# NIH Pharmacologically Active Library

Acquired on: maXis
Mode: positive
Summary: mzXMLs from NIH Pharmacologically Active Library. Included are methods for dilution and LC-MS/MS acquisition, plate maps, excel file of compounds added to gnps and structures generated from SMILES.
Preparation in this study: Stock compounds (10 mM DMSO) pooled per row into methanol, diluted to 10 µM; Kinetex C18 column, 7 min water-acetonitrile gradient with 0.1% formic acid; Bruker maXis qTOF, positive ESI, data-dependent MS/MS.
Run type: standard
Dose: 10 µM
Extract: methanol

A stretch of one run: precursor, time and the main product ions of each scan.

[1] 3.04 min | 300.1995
# Peak m/z,RelativeIntensity
95.090,46
99.043,100
100.056,32
115.040,44
143.093,71
145.050,94
159.061,34
162.078,34
169.103,32
181.049,36
184.169,31
192.041,35
202.110,75
216.121,57
217.126,72
227.145,33
239.148,34
245.157,57

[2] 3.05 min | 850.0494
# Peak m/z,RelativeIntensity
216.964,25
236.962,41
256.960,19
299.908,20
325.030,23
430.091,20
432.952,18
461.990,34
543.973,21
563.947,33
563.979,20
584.005,23
639.488,19
642.375,19
675.975,36
768.459,19
807.998,100
808.991,50

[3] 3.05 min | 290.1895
# Peak m/z,RelativeIntensity
98.855,30
101.026,25
102.092,100
123.073,22
123.119,45
128.108,22
145.048,79
147.087,23
162.096,47
202.106,60
229.102,22
231.083,27
232.101,22
233.098,25
246.117,33
258.113,32
261.092,34
276.131,22

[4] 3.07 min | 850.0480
# Peak m/z,RelativeIntensity
168.934,17
203.104,18
204.106,16
260.982,16
284.179,15
324.248,15
337.941,17
360.926,24
367.043,15
368.987,17
447.943,16
495.251,15
531.910,15
547.911,15
696.980,16
769.526,15
808.000,100
809.013,23

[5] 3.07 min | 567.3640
# Peak m/z,RelativeIntensity
145.052,68
166.150,33
202.107,100
203.108,32
224.934,27
228.115,27
255.176,26
284.199,29
324.208,46
367.257,39
406.301,32
439.224,30
451.484,27
485.282,78
486.291,51
487.313,32
511.941,28
567.359,79

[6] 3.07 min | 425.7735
# Peak m/z,RelativeIntensity
123.025,20
124.039,23
124.878,20
143.096,20
145.050,29
184.133,33
202.108,100
203.109,28
205.074,20
227.146,20
228.130,23
245.144,30
297.682,21
298.693,22
309.339,24
324.208,27
327.214,31
384.739,38

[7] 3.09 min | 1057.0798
# Peak m/z,RelativeIntensity
101.934,22
115.136,20
136.075,70
182.081,17
223.132,16
363.893,16
504.355,16
700.700,16
719.645,15
748.019,17
774.863,20
789.407,21
861.572,22
943.258,15
943.985,100
944.936,17
944.996,32
980.764,15

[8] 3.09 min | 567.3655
# Peak m/z,RelativeIntensity
61.005,28
102.094,33
135.008,23
145.054,25
152.944,23
153.945,26
202.016,34
202.105,100
204.115,23
284.196,30
328.227,26
368.269,24
402.794,24
485.289,52
486.286,50
526.375,46
526.860,28
567.359,35

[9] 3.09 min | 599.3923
# Peak m/z,RelativeIntensity
102.092,68
115.039,46
123.112,28
124.130,29
202.107,42
207.998,31
216.122,100
217.130,48
303.195,27
345.242,37
385.230,31
385.271,46
426.294,28
446.764,27
467.349,36
467.387,29
485.302,35
599.391,69

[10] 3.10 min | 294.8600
# Peak m/z,RelativeIntensity
59.059,16
99.044,22
110.091,13
115.039,17
115.059,13
123.116,40
126.058,22
140.150,18
143.094,15
145.049,33
159.067,14
160.070,13
162.079,14
202.109,100
203.112,13
211.005,14
216.129,19
227.140,23

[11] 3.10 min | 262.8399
# Peak m/z,RelativeIntensity
95.094,17
96.079,17
102.093,41
119.077,19
120.059,100
121.060,20
122.053,50
123.118,82
124.117,15
126.057,17
130.080,29
143.993,16
145.044,14
146.055,16
184.096,16
198.939,13
202.107,53
229.142,17

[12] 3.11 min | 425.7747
# Peak m/z,RelativeIntensity
101.934,16
102.095,16
123.117,27
124.125,15
156.101,17
157.107,17
166.154,16
202.108,100
225.170,17
227.132,14
227.151,20
228.125,16
258.129,16
258.903,14
271.127,14
285.180,14
296.191,20
317.195,17

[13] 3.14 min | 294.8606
# Peak m/z,RelativeIntensity
99.048,14
102.090,23
103.096,15
123.117,52
123.142,12
124.122,18
127.054,12
128.109,15
143.091,29
145.049,64
147.062,11
159.067,58
166.165,11
202.107,100
216.121,50
217.123,24
228.136,12
245.150,20

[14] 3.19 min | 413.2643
# Peak m/z,RelativeIntensity
99.057,23
102.029,26
115.039,40
115.136,26
123.129,31
145.049,100
202.107,56
203.115,25
205.999,25
214.122,24
216.126,35
264.137,34
282.126,58
291.096,27
300.104,73
301.103,25
313.109,24
397.189,70

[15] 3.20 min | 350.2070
# Peak m/z,RelativeIntensity
101.066,15
102.091,62
114.147,20
115.039,29
123.115,39
124.127,15
126.051,21
128.108,15
143.095,74
145.050,51
156.096,28
159.066,26
170.095,19
178.038,16
184.136,14
202.108,100
216.122,52
237.063,19

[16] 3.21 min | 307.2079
# Peak m/z,RelativeIntensity
88.006,19
102.091,24
116.108,97
119.001,23
123.117,74
132.101,21
142.128,22
145.052,33
159.065,54
171.055,18
178.115,25
202.108,100
203.110,21
206.099,18
216.122,27
228.131,18
246.143,20
298.188,24

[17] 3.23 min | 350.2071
# Peak m/z,RelativeIntensity
47.025,14
102.092,20
107.050,12
115.039,10
116.108,11
123.121,12
126.055,11
145.051,17
159.062,29
160.070,12
170.101,11
202.107,100
203.105,23
216.123,18
217.132,11
228.126,11
236.084,12
348.222,11

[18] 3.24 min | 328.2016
# Peak m/z,RelativeIntensity
93.059,13
99.045,34
103.097,13
115.038,11
123.119,24
124.122,11
124.136,14
143.095,39
144.059,11
145.050,54
146.050,11
159.063,18
202.108,100
203.113,18
213.990,12
216.125,22
227.140,22
245.146,18

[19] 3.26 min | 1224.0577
# Peak m/z,RelativeIntensity
55.065,7
147.042,11
151.069,7
249.077,7
301.154,6
303.052,100
303.107,6
304.060,13
305.050,7
321.063,5
325.040,16
327.021,6
755.336,7
855.827,6
922.001,7
975.977,6
984.957,5
1108.470,7

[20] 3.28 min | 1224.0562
# Peak m/z,RelativeIntensity
191.801,8
268.032,8
273.311,7
287.166,7
298.270,7
302.710,8
303.052,100
304.049,13
305.055,15
306.047,7
325.040,15
326.043,11
439.871,7
447.753,7
500.870,6
627.102,6
852.616,7
861.689,8

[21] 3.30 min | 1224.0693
# Peak m/z,RelativeIntensity
107.971,32
188.781,43
197.902,39
301.106,28
301.135,63
302.998,39
303.051,100
304.073,31
304.257,46
387.006,34
481.760,31
564.830,37
574.850,35
817.950,35
872.943,41
875.020,32
917.018,35
1222.001,43

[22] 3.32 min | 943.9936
# Peak m/z,RelativeIntensity
179.966,29
219.992,41
240.922,32
270.970,33
273.084,31
286.152,36
325.023,63
333.059,32
342.250,30
350.961,30
351.920,37
385.168,32
428.941,30
434.988,46
654.820,37
655.879,38
692.730,46
943.991,100

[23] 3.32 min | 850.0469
# Peak m/z,RelativeIntensity
115.017,17
237.069,16
245.933,16
304.927,16
316.819,17
319.937,15
328.870,25
335.931,15
338.907,16
429.168,15
451.969,19
452.932,16
483.010,15
675.983,20
695.998,24
791.808,16
807.993,100
808.995,16

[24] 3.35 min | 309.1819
# Peak m/z,RelativeIntensity
96.036,22
99.047,47
110.930,21
120.058,100
122.050,38
123.115,27
124.025,21
141.050,22
145.053,42
156.004,21
156.077,57
157.050,22
159.064,40
169.046,21
217.128,23
218.027,32
220.065,27
245.107,22

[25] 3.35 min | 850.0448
# Peak m/z,RelativeIntensity
133.991,13
183.956,11
317.972,12
359.936,11
360.938,14
361.918,14
388.127,11
411.920,11
437.458,12
452.881,13
470.802,11
511.730,12
537.313,12
543.973,14
636.859,15
675.995,12
808.003,100
808.978,18

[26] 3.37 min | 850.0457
# Peak m/z,RelativeIntensity
194.012,13
236.953,13
245.930,13
295.934,15
329.976,14
451.952,13
523.990,13
543.962,31
563.979,17
601.966,14
655.982,14
675.983,22
676.768,17
685.901,15
807.998,100
808.240,12
809.001,39
847.377,13

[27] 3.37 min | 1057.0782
# Peak m/z,RelativeIntensity
136.074,21
232.040,21
239.091,25
281.735,24
312.991,21
339.047,28
554.762,21
582.770,17
602.083,20
641.761,22
675.888,22
742.955,18
789.486,17
789.748,18
821.626,17
839.216,18
943.990,100
945.000,17

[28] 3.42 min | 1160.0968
# Peak m/z,RelativeIntensity
84.106,15
90.086,17
95.007,15
134.999,15
155.133,17
174.921,15
206.894,19
239.087,100
240.097,19
340.922,23
616.922,14
679.779,14
681.721,17
718.791,16
745.506,20
761.722,19
829.993,16
877.960,16

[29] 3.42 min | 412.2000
# Peak m/z,RelativeIntensity
98.095,37
205.080,41
206.105,37
228.127,38
239.102,36
282.096,54
292.837,37
300.099,72
302.679,37
308.110,91
324.180,36
340.185,38
341.126,36
352.154,39
352.679,100
353.680,42
382.150,38
397.185,62

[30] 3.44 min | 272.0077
# Peak m/z,RelativeIntensity
81.973,22
89.000,24
100.896,27
105.075,31
115.988,23
123.120,29
134.099,22
166.076,25
180.097,29
184.117,23
188.111,20
191.075,24
192.084,61
193.086,100
194.090,21
211.097,21
213.124,27
215.146,26
